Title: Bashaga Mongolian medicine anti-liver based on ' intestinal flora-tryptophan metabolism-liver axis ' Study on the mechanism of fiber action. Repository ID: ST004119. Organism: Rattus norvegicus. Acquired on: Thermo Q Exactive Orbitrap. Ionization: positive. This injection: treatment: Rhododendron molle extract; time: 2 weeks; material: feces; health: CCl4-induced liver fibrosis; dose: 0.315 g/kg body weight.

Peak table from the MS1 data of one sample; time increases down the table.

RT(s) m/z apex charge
97 167.9743 3.4e5 -
97 115.0393 3.4e5 -
97 325.0212 3.3e5 -
97 249.9769 3.1e5 -
97 129.0660 2.9e5 -
97 203.9717 2.9e5 -
97 168.0866 2.9e5 -
97 358.1608 2.6e5 -
97 227.9952 2.5e5 -
97 391.0086 2.5e5 -
97 192.0868 2.4e5 -
97 249.9877 2.2e5 -
97 238.1284 2.1e5 -
97 185.9609 2.0e5 -
97 160.9531 2.0e5 -
97 402.1617 1.9e5 -
97 142.0500 1.8e5 -
99 178.1073 1.4e6 -
99 164.9845 1.0e6 -
99 174.0762 7.8e5 -
99 118.1229 3.6e5 -
99 262.1033 3.1e5 -
99 156.9584 2.7e5 -
99 248.1238 2.2e5 -
101 104.0711 1.6e6 -
101 244.0791 1.3e6 -
101 161.0921 1.1e6 -
101 365.1052 6.6e5 -
101 274.0918 6.1e5 -
101 360.1499 4.9e5 -
101 292.1026 4.2e5 -
101 277.0004 4.0e5 -
101 221.1131 3.8e5 -
101 310.1132 3.8e5 -
101 433.0195 2.4e5 -
101 374.1558 2.4e5 -
101 197.9848 2.4e5 -
101 337.0211 2.1e5 -
101 184.9533 2.1e5 -
101 325.1604 2.0e5 -
101 311.9930 1.9e5 -
103 186.0761 2.2e6 -
103 443.0480 1.5e6 -
103 222.0972 1.4e6 -
103 168.0656 1.2e6 -
103 322.0217 1.2e6 -
103 232.9742 1.0e6 -
103 144.0656 9.6e5 -
103 215.9954 8.2e5 -
103 154.0839 7.9e5 -
103 276.0164 6.7e5 -
103 126.0552 5.7e5 -
103 317.0914 5.6e5 -
103 157.0608 5.6e5 -
103 325.1128 5.1e5 -
103 397.0423 4.3e5 -
103 248.1129 2.9e5 -
103 125.0711 2.8e5 -
103 304.0110 2.0e5 -
105 255.1338 2.3e6 1
105 276.1189 1.5e6 -
105 337.1062 8.5e5 -
105 279.2277 8.4e5 -
105 210.0795 7.6e5 -
105 232.1179 6.2e5 -
105 239.0808 4.7e5 -
105 185.0921 4.4e5 -
105 305.1340 3.6e5 -
105 242.1134 3.6e5 -
105 266.1233 3.5e5 -
105 175.1190 3.2e5 -
105 189.0870 3.2e5 -
105 252.1441 3.0e5 -
105 187.0713 2.9e5 -
105 172.0717 2.8e5 -
105 201.1598 2.5e5 -
105 299.1349 2.5e5 -
105 163.0600 2.4e5 -
105 247.1288 2.4e5 -
105 113.0601 2.3e5 -
105 250.0928 2.2e5 -
105 158.0924 2.2e5 -
105 366.1868 2.1e5 -
105 232.0927 2.0e5 -
105 264.1076 2.0e5 -
105 113.0236 2.0e5 -
105 273.1079 1.8e5 -
107 269.1130 2.4e6 -
107 231.1703 2.3e6 1
107 140.0707 2.0e6 -
107 131.0453 1.6e6 -
107 203.1503 1.5e6 -
107 246.1084 1.5e6 -
107 154.0498 1.4e6 -
107 101.0602 1.4e6 -
107 202.0822 1.4e6 -
107 190.1074 1.4e6 -
107 114.0917 1.4e6 -
107 229.1295 1.4e6 -
107 114.0665 1.2e6 -
